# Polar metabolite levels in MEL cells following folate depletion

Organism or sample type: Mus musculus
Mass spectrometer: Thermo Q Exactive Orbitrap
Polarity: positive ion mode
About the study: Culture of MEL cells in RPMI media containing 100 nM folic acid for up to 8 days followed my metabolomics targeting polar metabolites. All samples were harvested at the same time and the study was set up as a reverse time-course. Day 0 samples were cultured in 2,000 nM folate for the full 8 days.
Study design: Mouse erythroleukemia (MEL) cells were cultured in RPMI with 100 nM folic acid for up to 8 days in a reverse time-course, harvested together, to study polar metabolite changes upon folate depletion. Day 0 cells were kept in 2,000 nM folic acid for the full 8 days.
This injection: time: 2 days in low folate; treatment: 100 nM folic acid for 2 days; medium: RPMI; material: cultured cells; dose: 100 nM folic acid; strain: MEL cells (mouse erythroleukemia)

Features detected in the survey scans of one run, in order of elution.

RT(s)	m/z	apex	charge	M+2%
673	746.604	7.9e4	-	-
673	450.019	7.7e4	-	-
673	786.598	6.6e4	-	-
673	337.171	6.4e4	-	-
673	487.106	6.2e4	-	-
673	219.977	6.1e4	-	-
674	426.991	9.3e4	-	-
675	344.108	2.5e5	1	-
675	274.014	2.1e5	-	-
675	319.160	8.6e4	-	-
675	200.932	6.9e4	-	-
675	340.054	6.5e4	-	-
676	428.106	5.0e5	-	-
676	372.544	2.7e5	2	-
676	366.096	6.3e4	-	-
677	173.056	8.3e4	-	-
677	226.055	8.1e4	-	-
679	308.065	2.8e5	-	-
679	321.057	1.2e5	-	-
679	429.110	8.9e4	-	-
679	240.142	7.6e4	-	-
681	350.155	4.3e5	1	-
681	303.047	3.8e5	1	-
681	305.097	3.3e5	1	-
681	364.065	1.3e5	-	-
682	333.058	3.2e5	-	-
682	320.073	1.6e5	-	-
682	369.080	1.3e5	-	-
682	188.176	9.2e4	-	-
682	134.045	6.7e4	-	-
682	284.053	6.6e4	-	-
682	230.139	6.5e4	-	-
682	246.133	6.4e4	-	-
682	327.079	6.1e4	-	-
684	366.069	4.5e5	1	-
684	289.114	1.3e5	-	-
684	559.199	1.3e5	-	-
684	175.144	1.1e5	-	-
684	790.000	7.0e4	-	-
684	109.028	6.4e4	-	-
685	521.066	1.9e5	1	-
685	340.010	6.1e4	-	-
686	449.077	4.1e5	1	7
686	98.984	2.7e5	-	-
686	177.050	2.4e5	-	-
686	306.094	2.1e5	-	-
686	430.098	1.9e5	-	-
686	383.096	1.6e5	-	-
686	298.992	1.1e5	-	-
686	543.049	1.0e5	-	-
686	375.139	1.0e5	-	-
686	635.143	9.9e4	-	-
686	304.024	9.7e4	-	-
686	199.032	8.3e4	-	-
686	375.134	7.7e4	-	-
686	110.035	7.5e4	-	-
686	156.990	7.5e4	-	-
686	305.000	7.4e4	-	-
686	222.108	6.7e4	-	-
686	417.161	6.5e4	-	-
686	103.955	6.4e4	-	-
686	324.033	6.3e4	-	-
686	298.052	6.2e4	-	-
686	483.014	6.1e4	-	-
688	453.084	7.6e4	1	-
689	140.995	2.5e5	-	-
689	243.072	2.2e5	-	-
689	204.027	1.6e5	-	-
689	260.052	1.1e5	-	-
689	248.076	5.9e4	-	-
690	334.035	5.1e5	1	2
691	484.276	6.8e5	1	4
691	277.103	5.4e5	1	-
691	404.025	4.4e5	1	-
691	164.128	2.9e5	-	-
691	397.096	2.2e5	1	-
691	351.068	2.2e5	1	-
691	208.982	1.3e5	-	-
691	144.065	1.0e5	-	-
691	300.201	1.0e5	-	-
691	206.152	7.3e4	-	-
691	206.113	6.4e4	-	-
691	238.180	5.9e4	-	-
693	492.062	2.6e5	-	-
693	262.139	1.0e5	-	-
693	148.097	7.9e4	-	-
695	290.145	5.3e5	1	-
695	336.140	1.7e5	1	-
695	313.063	6.2e4	-	-
696	291.082	2.2e5	1	-
696	374.156	6.5e4	-	-
697	263.087	2.8e5	1	-
698	204.147	6.2e4	-	-
700	330.073	1.3e5	1	-
702	433.113	1.1e5	1	-
702	360.140	7.8e4	-	-
703	139.050	1.2e5	-	-
703	142.948	8.1e4	-	-
703	645.131	7.7e4	-	-
703	128.953	6.9e4	-	-
